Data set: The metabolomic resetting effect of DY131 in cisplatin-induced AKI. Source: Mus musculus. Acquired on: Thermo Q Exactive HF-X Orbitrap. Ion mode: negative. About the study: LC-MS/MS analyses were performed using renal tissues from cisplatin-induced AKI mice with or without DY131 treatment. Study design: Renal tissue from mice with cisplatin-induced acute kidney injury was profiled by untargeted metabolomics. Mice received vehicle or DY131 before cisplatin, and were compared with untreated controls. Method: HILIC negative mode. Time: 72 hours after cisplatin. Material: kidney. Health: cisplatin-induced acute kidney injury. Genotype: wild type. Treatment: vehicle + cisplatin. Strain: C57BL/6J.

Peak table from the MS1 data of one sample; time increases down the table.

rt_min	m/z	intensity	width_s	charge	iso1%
4.21	218.121	2.1e5	4	-	-
4.21	133.015	8.9e4	9	-	-
4.21	461.248	7.0e4	5	1	40
4.21	451.089	6.6e4	6	-	-
4.23	146.965	1.8e5	11	-	-
4.23	186.076	1.8e5	5	-	-
4.23	216.124	1.0e5	5	-	-
4.23	211.081	6.8e4	6	-	-
4.23	296.073	6.8e4	5	-	-
4.23	131.034	6.1e4	14	-	-
4.23	73.028	5.0e4	64	-	-
4.24	227.201	2.4e4	15	-	-
4.26	282.989	7.9e4	4	-	-
4.26	149.044	6.8e4	17	-	-
4.26	303.232	3.5e4	12	-	-
4.26	164.034	3.2e4	6	-	-
4.26	204.052	2.5e4	9	-	-
4.27	191.978	3.4e4	25	-	-
4.29	252.978	9.1e4	4	-	-
4.29	177.979	7.7e4	25	-	-
4.29	137.023	6.7e4	8	-	-
4.29	93.033	5.7e4	5	-	-
4.29	290.001	3.3e4	13	-	-
4.29	193.008	2.1e4	9	-	-
4.29	80.964	1.9e4	6	-	-
4.30	194.045	2.2e5	4	-	-
4.30	283.264	1.3e5	230	-	-
4.30	415.196	8.4e4	5	-	-
4.30	156.066	4.1e4	7	-	-
4.30	203.022	3.9e4	17	-	-
4.30	251.103	3.0e4	6	-	-
4.30	170.081	1.6e4	6	-	-
4.32	214.107	1.5e5	8	-	-
4.32	158.045	1.2e5	5	-	-
4.32	199.071	6.0e4	13	-	-
4.33	220.064	5.8e4	4	-	-
4.35	129.029	1.2e5	4	-	-
4.35	86.024	6.2e4	7	-	-
4.35	185.056	6.0e4	4	-	-
4.35	216.087	2.5e4	14	-	-
4.36	544.267	2.7e5	5	1	33
4.36	242.077	8.6e4	4	-	-
4.36	218.006	5.6e4	13	-	-
4.36	181.050	2.0e4	6	-	-
4.38	174.076	2.4e5	4	-	-
4.38	643.287	1.2e5	5	-	-
4.38	159.029	2.8e4	38	-	-
4.40	306.057	1.5e5	5	-	-
4.40	280.236	2.7e4	11	-	-
4.40	295.227	1.9e4	13	-	-
4.41	177.033	2.3e5	6	-	-
4.41	200.092	7.4e4	10	-	-
4.41	319.139	6.5e4	5	-	-
4.41	284.267	2.3e4	11	-	-
4.43	230.102	2.5e5	7	1	11
4.43	152.034	1.8e5	14	-	-
4.43	96.959	1.2e5	33	-	-
4.43	293.099	5.1e4	6	-	-
4.43	308.077	3.7e4	5	-	-
4.43	173.081	2.6e4	28	-	-
4.43	80.964	2.1e4	6	-	-
4.44	116.933	2.0e5	93	-	-
4.44	218.041	5.3e4	6	-	-
4.46	288.018	7.1e4	5	-	-
4.46	109.051	7.0e4	21	-	-
4.46	206.154	4.4e4	65	-	-
4.46	210.016	3.0e4	10	-	-
4.46	167.070	1.7e4	8	-	-
4.46	209.023	1.5e4	5	-	-
4.47	202.107	2.7e5	5	-	-
4.47	144.029	2.1e5	8	-	-
4.47	595.288	1.9e5	4	1	30
4.47	307.103	1.6e5	5	-	-
4.47	110.035	1.5e5	29	-	-
4.47	131.070	8.8e4	7	-	-
4.47	94.979	8.8e4	29	-	-
4.47	522.284	8.6e4	6	-	-
4.47	437.267	5.1e4	4	-	-
4.47	185.056	3.4e4	6	-	-
4.47	172.957	3.0e4	28	-	-
4.47	325.184	2.8e4	6	-	-
4.47	164.034	2.6e4	20	-	-
4.47	193.034	2.5e4	9	-	-
4.49	126.018	1.3e5	8	-	-
4.49	238.021	5.5e4	7	-	-
4.49	92.024	3.0e4	8	-	-
4.49	136.862	1.5e4	14	-	-
4.50	118.040	2.8e4	16	-	-
4.50	207.050	1.8e4	26	-	-
4.50	194.081	1.6e4	6	-	-
4.52	130.050	2.5e5	7	-	-
4.52	88.039	1.4e5	96	-	-
4.52	95.024	7.7e4	14	-	-
4.52	206.048	5.8e4	4	-	-
4.52	423.125	3.6e4	5	-	-
4.52	82.029	3.4e4	11	-	-
4.52	362.049	1.9e4	7	-	-
4.52	168.065	1.7e4	11	-	-
4.54	140.034	2.0e5	8	-	-
4.54	496.268	1.5e5	4	1	22
4.54	619.288	1.3e5	5	-	-
4.54	147.065	1.0e5	4	-	-
4.54	188.092	7.5e4	8	-	-
4.54	170.045	7.5e4	9	-	-
4.54	402.070	4.6e4	7	-	-
4.54	184.060	2.9e4	10	-	-
4.54	415.066	2.5e4	8	-	-
4.54	308.077	1.8e4	9	-	-
4.55	179.037	5.7e4	40	-	-
4.55	94.029	4.6e4	69	-	-
4.55	383.076	2.6e4	7	-	-
4.55	455.079	2.3e4	5	-	-
4.55	445.058	1.7e4	5	-	-
4.57	597.305	1.6e5	3	-	-
4.57	86.006	8.6e4	12	-	-
4.57	409.235	1.9e4	7	-	-
4.57	209.045	1.4e4	12	-	-
4.58	158.081	3.6e4	16	-	-
4.58	132.867	2.9e4	14	-	-
4.58	160.039	2.3e4	29	-	-
4.60	256.058	1.5e5	5	-	-
4.60	120.037	1.2e5	20	-	-
4.60	218.006	7.6e4	15	1	20
4.60	131.034	5.1e4	14	-	-
4.60	363.166	1.8e4	5	-	-
4.61	571.287	1.7e5	4	-	-
4.61	109.039	6.5e4	32	-	-
4.61	236.078	4.7e4	4	-	-
4.61	220.082	3.2e4	6	-	-
4.61	227.139	3.2e4	14	-	-
4.61	293.175	2.6e4	11	-	-
4.61	374.991	1.7e4	7	-	-
4.61	215.032	1.5e4	7	-	-
4.61	71.013	1.3e4	7	-	-
4.63	183.015	8.8e4	5	-	-
4.63	203.022	5.5e4	13	-	-
4.64	222.098	1.7e5	6	-	-
4.64	285.094	1.1e5	5	-	-
4.64	150.055	2.8e4	17	-	-
4.66	87.019	2.2e5	7	-	-
4.66	274.002	6.8e4	5	-	-
4.66	219.976	1.4e4	5	-	-
4.68	100.003	3.3e4	7	-	-
4.68	621.334	2.3e4	5	-	-
4.68	299.005	1.8e4	10	-	-
4.69	204.052	1.6e4	7	-	-
4.69	295.227	1.4e4	6	-	-
4.72	160.060	2.8e5	4	-	-
4.72	199.169	2.6e4	16	-	-
4.74	183.015	9.0e4	5	-	-
4.74	324.094	7.1e4	6	-	-
4.74	263.077	3.3e4	4	-	-
4.74	250.145	2.3e4	29	-	-
4.75	270.007	8.9e4	6	-	-
4.75	234.998	3.0e4	4	-	-
4.75	225.149	2.1e4	19	-	-
4.75	253.092	1.7e4	13	-	-
4.77	328.980	2.2e5	4	-	-
4.77	78.958	1.9e5	4	-	-
4.77	185.056	1.7e5	6	-	-
4.77	125.899	1.1e5	43	-	-
4.77	95.951	1.0e5	6	-	-
4.77	191.019	7.0e4	6	-	-
4.77	498.949	6.7e4	4	-	-
4.77	137.023	5.1e4	21	-	-
4.77	82.953	4.4e4	5	-	-
4.77	229.082	4.1e4	6	-	-
4.77	80.964	3.3e4	5	-	-
4.77	284.267	3.0e4	7	-	-
4.77	325.184	2.9e4	5	-	-
4.77	269.212	2.4e4	37	-	-
4.77	231.991	2.0e4	6	-	-
4.78	123.901	2.8e5	46	-	-
4.78	286.002	1.2e5	4	-	-
4.78	150.041	1.1e5	5	-	-
4.78	173.985	4.6e4	5	-	-
4.78	241.217	2.1e4	19	-	-
4.80	186.076	1.4e5	10	-	-
4.80	146.023	5.0e4	69	-	-
4.80	187.096	4.2e4	33	-	-
4.81	314.064	2.9e5	3	-	-
4.81	94.979	8.0e4	5	-	-
4.81	309.170	6.6e4	23	-	-
4.81	303.233	3.2e4	13	-	-
4.81	159.065	3.1e4	24	-	-
4.81	272.099	3.1e4	5	-	-
4.83	160.060	2.8e5	5	-	-
4.83	260.077	2.6e5	7	-	-
4.83	288.076	1.4e5	5	-	-
4.83	140.034	1.3e5	8	-	-
4.83	170.045	6.2e4	8	-	-
4.83	86.024	4.3e4	20	-	-
4.83	184.061	2.6e4	10	-	-
4.83	409.182	2.0e4	7	-	-
4.84	212.090	1.1e5	5	-	-
4.84	125.034	4.2e4	66	-	-
4.86	208.118	1.5e5	5	-	-
4.86	161.045	1.1e5	9	-	-
4.86	96.008	4.9e4	7	-	-
4.86	92.024	3.6e4	18	-	-
